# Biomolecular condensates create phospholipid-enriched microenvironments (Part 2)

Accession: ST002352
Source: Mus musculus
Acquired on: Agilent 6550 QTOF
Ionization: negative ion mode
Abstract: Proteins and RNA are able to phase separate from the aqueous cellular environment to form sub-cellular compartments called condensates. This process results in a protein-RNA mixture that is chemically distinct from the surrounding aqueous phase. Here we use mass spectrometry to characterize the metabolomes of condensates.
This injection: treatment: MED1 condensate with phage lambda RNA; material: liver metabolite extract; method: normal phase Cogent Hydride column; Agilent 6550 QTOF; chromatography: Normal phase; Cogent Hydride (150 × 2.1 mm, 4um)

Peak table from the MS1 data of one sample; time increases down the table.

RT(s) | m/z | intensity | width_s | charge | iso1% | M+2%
597 | 447.036 | 2.5e4 | 6 | - | - | -
597 | 195.906 | 2.0e4 | 12 | - | - | -
598 | 169.018 | 3.9e4 | 121 | - | - | -
599 | 294.092 | 4.3e4 | 11 | - | - | -
599 | 357.089 | 3.7e4 | 7 | - | - | -
599 | 123.044 | 3.6e4 | 8 | - | - | -
599 | 621.133 | 3.4e4 | 5 | - | - | -
599 | 313.065 | 3.0e4 | 8 | - | - | -
599 | 271.057 | 2.7e4 | 4 | - | - | -
602 | 620.150 | 4.6e4 | 12 | - | - | -
603 | 202.120 | 3.6e4 | 9 | - | - | -
603 | 328.055 | 2.5e4 | 9 | - | - | -
604 | 603.188 | 3.7e4 | 7 | - | - | -
604 | 638.109 | 3.3e4 | 10 | - | - | -
604 | 144.547 | 2.9e4 | 5 | - | - | -
605 | 288.297 | 4.4e4 | 8 | - | - | -
605 | 272.089 | 3.5e4 | 11 | - | - | -
608 | 288.122 | 3.6e4 | 5 | - | - | -
609 | 634.127 | 4.0e4 | 6 | - | - | -
609 | 162.983 | 2.3e4 | 5 | - | - | -
610 | 314.996 | 3.8e4 | 4 | - | - | -
610 | 203.068 | 3.1e4 | 4 | - | - | -
610 | 242.987 | 2.2e4 | 5 | - | - | -
611 | 144.994 | 3.0e4 | 5 | - | - | -
611 | 218.078 | 2.6e4 | 4 | - | - | -
611 | 252.915 | 2.4e4 | 5 | - | - | -
611 | 154.949 | 2.3e4 | 5 | - | - | -
611 | 94.981 | 2.2e4 | 4 | - | - | -
612 | 171.500 | 4.3e4 | 4 | - | - | -
612 | 292.946 | 2.8e4 | 5 | - | - | -
612 | 234.923 | 2.5e4 | 5 | - | - | -
613 | 418.965 | 3.6e4 | 6 | - | - | -
616 | 639.093 | 3.7e4 | 6 | - | - | -
625 | 203.104 | 3.3e4 | 11 | - | - | -
635 | 428.705 | 4.5e4 | 6 | - | - | -
635 | 191.020 | 4.4e4 | 12 | - | - | -
635 | 626.346 | 3.8e4 | 4 | - | - | -
636 | 392.705 | 3.6e4 | 5 | - | - | -
637 | 335.047 | 3.3e4 | 6 | - | - | -
637 | 100.934 | 3.2e4 | 8 | - | - | -
638 | 232.925 | 4.5e4 | 5 | - | - | -
638 | 352.052 | 3.4e4 | 8 | - | - | -
638 | 145.540 | 2.8e4 | 6 | - | - | -
639 | 238.094 | 3.5e4 | 4 | - | - | -
639 | 60.017 | 2.8e4 | 7 | - | - | -
640 | 1106.537 | 4.4e4 | 6 | - | - | -
641 | 580.362 | 4.1e4 | 5 | - | - | -
646 | 404.705 | 3.8e4 | 6 | - | - | -
648 | 1102.506 | 3.5e4 | 4 | - | - | -
652 | 622.126 | 3.2e4 | 8 | - | - | -
653 | 164.012 | 4.5e4 | 11 | - | - | -
654 | 238.892 | 3.4e4 | 27 | - | - | -
662 | 145.540 | 3.6e4 | 7 | - | - | -
662 | 159.114 | 3.2e4 | 16 | - | - | -
664 | 203.104 | 4.5e4 | 39 | - | - | -
664 | 248.097 | 3.1e4 | 14 | - | - | -
667 | 238.892 | 4.5e4 | 10 | - | - | -
671 | 445.032 | 3.7e4 | 6 | - | - | -
672 | 581.124 | 4.2e4 | 7 | - | - | -
674 | 459.066 | 4.8e4 | 8 | - | - | -
685 | 145.540 | 3.0e4 | 17 | - | - | -
685 | 100.934 | 2.5e4 | 8 | - | - | -
686 | 130.945 | 3.7e4 | 30 | - | - | -
687 | 141.067 | 3.5e4 | 5 | - | - | -
690 | 262.069 | 4.3e4 | 25 | - | - | -
694 | 431.017 | 3.5e4 | 9 | - | - | -
695 | 335.047 | 3.4e4 | 17 | - | - | -
696 | 521.102 | 4.7e4 | 5 | - | - | -
700 | 158.993 | 3.8e4 | 23 | - | - | -
701 | 299.912 | 2.4e4 | 5 | - | - | -
702 | 141.017 | 3.7e4 | 8 | - | - | -
702 | 292.943 | 2.9e4 | 11 | - | - | -
703 | 175.073 | 4.6e4 | 5 | - | - | -
703 | 192.962 | 3.5e4 | 31 | - | - | -
704 | 224.948 | 2.4e4 | 26 | - | - | -
706 | 244.955 | 2.9e4 | 16 | - | - | -
708 | 263.910 | 2.0e4 | 9 | - | - | -
708 | 406.842 | 2.0e4 | 6 | - | - | -
708 | 466.808 | 1.8e4 | 4 | - | - | -
709 | 380.848 | 4.2e4 | 20 | - | - | -
709 | 563.798 | 1.9e4 | 11 | - | - | -
709 | 158.933 | 1.8e4 | 7 | - | - | -
709 | 246.946 | 1.8e4 | 14 | - | - | -
709 | 156.944 | 1.6e4 | 9 | - | - | -
710 | 564.795 | 4.4e4 | 19 | 1 | 43 | 60
710 | 442.810 | 3.4e4 | 15 | - | - | -
710 | 404.847 | 2.4e4 | 10 | - | - | -
710 | 426.851 | 2.2e4 | 13 | - | - | -
711 | 102.975 | 3.1e4 | 15 | - | - | -
711 | 522.783 | 2.0e4 | 9 | - | - | -
711 | 440.814 | 2.0e4 | 12 | - | - | -
711 | 724.740 | 1.8e4 | 8 | - | - | -
711 | 110.992 | 1.6e4 | 10 | - | - | -
711 | 744.747 | 1.4e4 | 5 | - | - | -
712 | 424.855 | 3.4e4 | 18 | - | - | -
713 | 260.914 | 4.5e4 | 26 | - | - | -
713 | 321.881 | 4.1e4 | 19 | - | - | -
713 | 283.265 | 1.7e4 | 12 | - | - | -
713 | 644.768 | 1.5e4 | 9 | - | - | -
714 | 241.908 | 2.9e4 | 22 | - | - | -
714 | 624.762 | 1.8e4 | 15 | - | - | -
714 | 366.884 | 1.7e4 | 7 | - | - | -
715 | 378.852 | 3.8e4 | 27 | - | - | -
715 | 913.212 | 3.5e4 | 45 | - | - | -
715 | 562.799 | 3.0e4 | 19 | - | - | -
715 | 298.879 | 2.6e4 | 19 | - | - | -
715 | 422.860 | 2.1e4 | 15 | - | - | -
715 | 319.886 | 1.9e4 | 11 | - | - | -
716 | 346.878 | 1.8e4 | 12 | - | - | -
717 | 376.856 | 3.0e4 | 26 | - | - | -
717 | 642.772 | 2.1e4 | 14 | - | - | -
717 | 483.825 | 1.9e4 | 13 | - | - | -
717 | 244.984 | 1.7e4 | 19 | - | - | -
717 | 518.791 | 1.5e4 | 8 | - | - | -
718 | 622.766 | 2.1e4 | 14 | - | - | -
719 | 285.915 | 2.5e4 | 22 | - | - | -
719 | 226.944 | 2.1e4 | 18 | - | - | -
720 | 480.831 | 3.7e4 | 27 | - | - | -
720 | 484.822 | 2.8e4 | 21 | - | - | -
721 | 482.826 | 4.6e4 | 27 | - | - | -
721 | 344.882 | 3.0e4 | 28 | - | - | -
721 | 119.035 | 1.6e4 | 16 | - | - | -
723 | 481.830 | 2.1e4 | 15 | - | - | -
724 | 154.063 | 2.2e4 | 4 | - | - | -
725 | 282.919 | 3.7e4 | 34 | - | - | -
726 | 283.919 | 2.3e4 | 24 | - | - | -
727 | 342.886 | 4.2e4 | 32 | - | - | -
732 | 162.984 | 2.4e4 | 39 | - | - | -
734 | 144.975 | 3.9e4 | 68 | - | - | -
740 | 415.063 | 3.9e4 | 75 | - | - | -
744 | 142.980 | 2.9e4 | 58 | - | - | -
745 | 417.068 | 2.2e4 | 11 | - | - | -
748 | 222.952 | 2.4e4 | 16 | - | - | -
752 | 130.945 | 3.1e4 | 86 | - | - | -
782 | 352.053 | 3.9e4 | 175 | - | - | -
784 | 370.063 | 3.2e4 | 98 | - | - | -
785 | 200.951 | 4.5e4 | 110 | - | - | -
792 | 607.134 | 2.4e4 | 5 | - | - | -
841 | 342.998 | 2.5e4 | 10 | - | - | -
853 | 123.044 | 2.7e4 | 83 | - | - | -
854 | 340.001 | 4.8e4 | 369 | - | - | -
877 | 595.019 | 2.7e4 | 10 | - | - | -
910 | 194.906 | 3.8e4 | 280 | - | - | -
918 | 316.117 | 3.8e4 | 7 | - | - | -
927 | 154.949 | 2.6e4 | 30 | - | - | -
929 | 123.044 | 2.8e4 | 44 | - | - | -
936 | 289.420 | 4.2e4 | 11 | - | - | -
936 | 292.892 | 2.6e4 | 9 | - | - | -
947 | 288.951 | 3.2e4 | 239 | - | - | -
962 | 292.892 | 2.6e4 | 16 | - | - | -
974 | 595.019 | 3.1e4 | 111 | - | - | -
979 | 123.044 | 3.0e4 | 47 | - | - | -
983 | 292.892 | 2.5e4 | 10 | - | - | -
985 | 379.910 | 3.0e4 | 40 | - | - | -
1011 | 607.132 | 3.9e4 | 320 | - | - | -
1030 | 289.584 | 2.9e4 | 7 | - | - | -
1030 | 440.873 | 2.6e4 | 19 | - | - | -
1036 | 595.020 | 2.7e4 | 36 | - | - | -
1060 | 347.002 | 2.9e4 | 26 | - | - | -
1067 | 333.040 | 2.5e4 | 21 | - | - | -
1069 | 637.089 | 4.0e4 | 39 | - | - | -
1117 | 588.854 | 2.7e4 | 34 | - | - | -
1140 | 357.029 | 2.8e4 | 38 | - | - | -
1144 | 145.540 | 2.6e4 | 18 | - | - | -
1146 | 76.970 | 3.2e4 | 523 | - | - | -
1148 | 194.906 | 2.5e4 | 5 | - | - | -
1157 | 123.044 | 4.5e4 | 345 | - | - | -
1159 | 123.013 | 3.1e4 | 423 | - | - | -
1168 | 194.906 | 2.5e4 | 11 | - | - | -
1170 | 173.958 | 2.4e4 | 16 | - | - | -
1171 | 198.955 | 2.5e4 | 17 | - | - | -
1172 | 145.540 | 2.9e4 | 27 | - | - | -
1195 | 145.540 | 2.8e4 | 8 | - | - | -
1201 | 198.955 | 2.6e4 | 18 | - | - | -
1232 | 194.906 | 2.6e4 | 15 | - | - | -
1234 | 145.540 | 2.8e4 | 38 | - | - | -
1236 | 316.945 | 2.6e4 | 7 | - | - | -
1247 | 145.540 | 2.8e4 | 25 | - | - | -
1266 | 42.999 | 2.3e4 | 9 | - | - | -
1268 | 289.277 | 4.8e4 | 11 | - | - | -
1279 | 289.420 | 3.0e4 | 10 | - | - | -
1297 | 289.276 | 4.1e4 | 13 | - | - | -
1298 | 289.465 | 2.6e4 | 14 | - | - | -
1299 | 194.906 | 2.9e4 | 125 | - | - | -
1309 | 289.285 | 3.9e4 | 12 | - | - | -
1316 | 345.999 | 2.2e4 | 8 | - | - | -
1339 | 289.951 | 2.0e4 | 121 | - | - | -
1362 | 157.001 | 1.6e4 | 108 | - | - | -
1363 | 370.869 | 1.4e4 | 87 | - | - | -
1366 | 553.863 | 1.8e4 | 71 | - | - | -
1367 | 375.903 | 2.1e4 | 86 | - | - | -
1367 | 479.872 | 1.8e4 | 74 | - | - | -
1367 | 395.871 | 1.6e4 | 21 | - | - | -
1367 | 650.825 | 1.4e4 | 66 | - | - | -
1368 | 383.904 | 2.5e4 | 103 | - | - | -
1368 | 426.899 | 1.3e4 | 54 | - | - | -
1368 | 414.878 | 1.2e4 | 49 | - | - | -
1368 | 661.839 | 1.1e4 | 64 | - | - | -
1369 | 442.871 | 4.6e4 | 145 | - | - | -
1369 | 647.826 | 3.3e4 | 104 | - | - | -
1369 | 353.910 | 2.2e4 | 87 | - | - | -
1369 | 751.802 | 1.3e4 | 64 | - | - | -
1369 | 418.378 | 1.2e4 | 59 | - | - | -
1370 | 813.811 | 1.5e4 | 77 | - | - | -
1370 | 646.830 | 1.3e4 | 67 | - | - | -
1370 | 491.870 | 1.3e4 | 57 | - | - | -
1370 | 583.848 | 1.1e4 | 46 | - | - | -
1371 | 293.892 | 3.4e4 | 160 | - | - | -
1371 | 294.890 | 2.7e4 | 127 | - | - | -
1371 | 694.827 | 2.5e4 | 95 | - | - | -
1371 | 427.383 | 2.2e4 | 81 | - | - | -
1371 | 614.853 | 1.7e4 | 89 | 1 | 56 | -
1371 | 668.830 | 1.5e4 | 70 | - | - | -
1371 | 410.884 | 1.4e4 | 77 | - | - | -
1371 | 657.335 | 1.4e4 | 64 | - | - | -
1371 | 592.850 | 1.3e4 | 59 | - | - | -
1371 | 531.861 | 1.3e4 | 52 | 2 | 69 | -
1371 | 448.891 | 1.3e4 | 26 | - | - | -
1371 | 679.848 | 1.2e4 | 73 | - | - | -
1371 | 554.865 | 9.5e3 | 16 | - | - | -
1371 | 565.858 | 9.5e3 | 37 | - | - | -
1372 | 156.003 | 2.6e4 | 242 | - | - | -
1372 | 311.903 | 2.4e4 | 108 | - | - | -
1372 | 591.852 | 1.9e4 | 82 | - | - | -
1372 | 680.846 | 1.6e4 | 74 | - | - | -
1372 | 511.913 | 1.6e4 | 94 | - | - | -
1372 | 465.873 | 1.6e4 | 70 | - | - | -
1372 | 518.852 | 1.4e4 | 57 | - | - | -
1372 | 768.812 | 1.3e4 | 68 | - | - | -
1372 | 441.382 | 1.3e4 | 53 | - | - | -
1372 | 384.902 | 1.2e4 | 69 | - | - | -
1372 | 443.873 | 1.2e4 | 59 | - | - | -
1372 | 470.866 | 1.1e4 | 47 | - | - | -
1372 | 397.918 | 1.1e4 | 9 | - | - | -
1372 | 595.845 | 9.9e3 | 44 | - | - | -
1372 | 635.836 | 9.7e3 | 30 | - | - | -
1372 | 493.369 | 9.3e3 | 30 | - | - | -
1373 | 542.856 | 1.5e4 | 74 | - | - | -
1373 | 428.382 | 1.4e4 | 69 | 2 | 75 | -
1373 | 673.825 | 1.1e4 | 42 | - | - | -
1373 | 481.888 | 1.1e4 | 39 | - | - | -
1373 | 398.865 | 9.8e3 | 42 | - | - | -
1373 | 552.363 | 9.4e3 | 33 | - | - | -
1373 | 656.337 | 8.9e3 | 25 | - | - | -
1373 | 419.378 | 8.8e3 | 23 | - | - | -
1374 | 363.897 | 2.1e4 | 80 | - | - | -
1374 | 496.902 | 2.0e4 | 99 | - | - | -
1374 | 288.951 | 1.8e4 | 104 | - | - | -
1374 | 449.885 | 1.5e4 | 25 | - | - | -
1374 | 449.387 | 1.5e4 | 68 | - | - | -
1374 | 752.799 | 1.3e4 | 66 | 1 | 73 | -
1374 | 404.907 | 1.2e4 | 74 | - | - | -
1375 | 648.823 | 3.5e4 | 123 | - | - | -
1375 | 361.899 | 3.4e4 | 113 | - | - | -
1375 | 706.843 | 2.3e4 | 102 | - | - | -
1375 | 705.845 | 2.0e4 | 97 | - | - | -
1375 | 553.361 | 1.8e4 | 75 | - | - | -
1375 | 479.370 | 1.8e4 | 63 | - | - | -
1375 | 287.955 | 1.8e4 | 102 | - | - | -
1375 | 508.881 | 1.2e4 | 73 | - | - | -
1375 | 96.977 | 1.1e4 | 72 | - | - | -
1375 | 530.875 | 1.0e4 | 71 | - | - | -
1375 | 417.880 | 8.4e3 | 16 | - | - | -
1375 | 636.836 | 7.9e3 | 14 | - | - | -
1375 | 708.323 | 7.6e3 | 11 | - | - | -
1375 | 539.863 | 7.5e3 | 15 | - | - | -
1376 | 590.853 | 4.7e4 | 143 | - | - | -
1376 | 499.895 | 4.1e4 | 142 | - | - | -
1376 | 232.980 | 3.2e4 | 152 | - | - | -
1376 | 500.889 | 3.0e4 | 120 | - | - | -
1376 | 275.936 | 2.7e4 | 127 | - | - | -
1376 | 376.910 | 2.7e4 | 119 | - | - | -
1376 | 466.870 | 2.3e4 | 86 | - | - | -
1376 | 576.873 | 2.1e4 | 91 | - | - | -
1376 | 277.932 | 2.0e4 | 97 | - | - | -
1376 | 769.809 | 2.0e4 | 76 | - | - | -
1376 | 510.878 | 1.9e4 | 93 | - | - | -
1376 | 613.853 | 1.7e4 | 90 | - | - | -
1376 | 306.909 | 1.7e4 | 90 | - | - | -
1376 | 375.396 | 1.7e4 | 75 | - | - | -
1376 | 293.946 | 1.6e4 | 85 | - | - | -
1376 | 557.865 | 1.5e4 | 83 | - | - | -
1376 | 366.891 | 1.3e4 | 66 | - | - | -
1376 | 900.777 | 1.2e4 | 64 | - | - | -
1376 | 689.835 | 1.0e4 | 52 | - | - | -
1376 | 560.367 | 8.3e3 | 18 | - | - | -
1376 | 235.923 | 8.1e3 | 13 | - | - | -
1376 | 517.858 | 8.0e3 | 19 | - | - | -
1376 | 898.781 | 7.9e3 | 25 | - | - | -
1376 | 435.889 | 7.3e3 | 8 | - | - | -
1377 | 396.867 | 4.8e4 | 154 | 1 | 32 | -
1377 | 602.869 | 4.7e4 | 132 | - | - | -
1377 | 666.832 | 4.2e4 | 138 | 1 | 51 | -
1377 | 665.835 | 3.6e4 | 117 | - | - | -
1377 | 453.892 | 3.2e4 | 117 | - | - | -
1377 | 381.978 | 2.0e4 | 101 | - | - | -
1377 | 426.885 | 1.6e4 | 22 | - | - | -
1377 | 605.348 | 1.5e4 | 72 | - | - | -
1377 | 478.872 | 1.4e4 | 61 | - | - | -
1377 | 426.907 | 1.4e4 | 22 | - | - | -
1377 | 616.879 | 1.3e4 | 82 | - | - | -
1377 | 612.855 | 1.3e4 | 72 | - | - | -
1377 | 324.918 | 1.2e4 | 80 | - | - | -
1377 | 704.846 | 1.1e4 | 66 | - | - | -
1377 | 582.849 | 1.0e4 | 28 | 2 | 116 | -
1377 | 658.837 | 8.7e3 | 9 | - | - | -
1377 | 572.862 | 8.1e3 | 9 | - | - | -
1377 | 397.399 | 8.0e3 | 15 | - | - | -
1377 | 699.819 | 7.8e3 | 16 | - | - | -
1377 | 664.342 | 6.4e3 | 9 | - | - | -
1378 | 601.872 | 3.8e4 | 130 | - | - | -
1378 | 363.933 | 3.7e4 | 143 | - | - | -
1378 | 187.974 | 2.9e4 | 141 | - | - | -
1378 | 318.889 | 2.4e4 | 100 | - | - | -
1378 | 306.962 | 2.2e4 | 112 | - | - | -
1378 | 664.838 | 2.1e4 | 84 | - | - | -
1378 | 332.914 | 1.9e4 | 98 | - | - | -
1378 | 570.845 | 1.8e4 | 81 | - | - | -
1378 | 339.900 | 1.8e4 | 46 | - | - | -
1378 | 419.921 | 1.5e4 | 94 | - | - | -
1378 | 410.935 | 1.4e4 | 84 | - | - | -
1378 | 544.356 | 1.4e4 | 66 | - | - | -
1378 | 502.883 | 1.2e4 | 56 | - | - | -
1378 | 696.825 | 9.6e3 | 33 | - | - | -
1378 | 760.810 | 8.8e3 | 26 | - | - | -
1378 | 634.841 | 8.7e3 | 19 | - | - | -
1378 | 710.322 | 7.1e3 | 12 | - | - | -
1378 | 612.355 | 6.7e3 | 4 | - | - | -
1379 | 378.943 | 2.4e4 | 114 | - | - | -
1379 | 560.864 | 2.2e4 | 82 | - | - | -
1379 | 278.929 | 2.2e4 | 113 | - | - | -
1379 | 770.806 | 2.0e4 | 76 | - | - | -
1379 | 649.823 | 2.0e4 | 75 | - | - | -
1379 | 440.382 | 1.7e4 | 68 | - | - | -
1379 | 708.836 | 1.6e4 | 89 | - | - | -
1379 | 438.882 | 1.5e4 | 84 | - | - | -
1379 | 596.843 | 1.1e4 | 47 | - | - | -
1379 | 674.821 | 1.1e4 | 55 | - | - | -
1379 | 799.800 | 8.4e3 | 38 | - | - | -
1379 | 566.859 | 8.0e3 | 20 | - | - | -
1379 | 156.946 | 8.0e3 | 10 | - | - | -
1379 | 628.862 | 6.7e3 | 14 | - | - | -
1380 | 274.935 | 4.8e4 | 189 | - | - | -
1380 | 561.861 | 4.6e4 | 129 | - | - | -
1380 | 545.848 | 3.5e4 | 119 | - | - | -
1380 | 407.940 | 3.0e4 | 128 | - | - | -
1380 | 285.989 | 2.9e4 | 92 | - | - | -
1380 | 512.910 | 2.4e4 | 115 | - | - | -
1380 | 605.861 | 2.4e4 | 94 | - | - | -
1380 | 427.883 | 2.2e4 | 81 | - | - | -
1380 | 392.929 | 1.9e4 | 99 | - | - | -
1380 | 710.836 | 1.6e4 | 73 | - | - | -
1380 | 449.895 | 1.6e4 | 11 | - | - | -
1380 | 418.878 | 1.4e4 | 60 | - | - | -
1380 | 434.889 | 1.4e4 | 61 | 2 | 50 | -
1380 | 502.373 | 1.2e4 | 57 | - | - | -
1380 | 607.862 | 1.1e4 | 57 | - | - | -
1380 | 631.862 | 1.0e4 | 73 | - | - | -
1380 | 783.819 | 8.8e3 | 23 | - | - | -
1380 | 644.336 | 8.4e3 | 7 | - | - | -
1380 | 488.375 | 7.9e3 | 19 | - | - | -
1380 | 620.870 | 7.9e3 | 25 | - | - | -
1380 | 808.817 | 7.4e3 | 11 | - | - | -
1380 | 750.806 | 7.4e3 | 13 | - | - | -
1380 | 767.814 | 7.4e3 | 19 | - | - | -
1380 | 436.935 | 6.4e3 | 10 | - | - | -
1381 | 406.903 | 4.1e4 | 159 | - | - | -
1381 | 795.805 | 3.2e4 | 109 | - | - | -
1381 | 796.802 | 3.1e4 | 112 | 1 | 67 | -
1381 | 690.834 | 3.0e4 | 113 | - | - | -
1381 | 603.867 | 2.5e4 | 110 | - | - | -
1381 | 558.863 | 2.4e4 | 98 | - | - | -
1381 | 456.888 | 2.0e4 | 91 | - | - | -
1381 | 492.369 | 1.6e4 | 55 | - | - | -
1381 | 600.874 | 1.5e4 | 84 | - | - | -
1381 | 468.903 | 1.3e4 | 84 | - | - | -
1381 | 662.837 | 1.3e4 | 71 | - | - | -
1381 | 814.810 | 1.3e4 | 73 | - | - | -
1381 | 812.811 | 1.2e4 | 65 | - | - | -
1381 | 354.909 | 9.7e3 | 25 | - | - | -
1381 | 622.830 | 9.5e3 | 30 | - | - | -
1381 | 670.835 | 8.0e3 | 15 | - | - | -
1381 | 592.349 | 7.9e3 | 10 | - | - | -
1381 | 274.884 | 7.1e3 | 4 | - | - | -
1381 | 406.379 | 7.0e3 | 11 | - | - | -
1382 | 378.913 | 4.2e4 | 154 | - | - | -
1382 | 438.929 | 2.9e4 | 139 | - | - | -
1382 | 312.903 | 2.2e4 | 117 | - | - | -
1382 | 546.847 | 2.2e4 | 86 | - | - | -
1382 | 501.374 | 1.9e4 | 74 | 2 | 92 | -
1382 | 552.863 | 1.7e4 | 72 | - | - | -
1382 | 569.848 | 1.5e4 | 82 | - | - | -
1382 | 304.963 | 1.3e4 | 79 | - | - | -
1382 | 261.919 | 1.1e4 | 67 | - | - | -
1382 | 405.381 | 9.2e3 | 23 | - | - | -
1382 | 681.844 | 8.6e3 | 32 | - | - | -
1382 | 874.781 | 7.3e3 | 23 | - | - | -
1382 | 581.938 | 7.2e3 | 22 | - | - | -
1382 | 199.954 | 7.2e3 | 17 | - | - | -
1382 | 720.844 | 6.5e3 | 5 | - | - | -
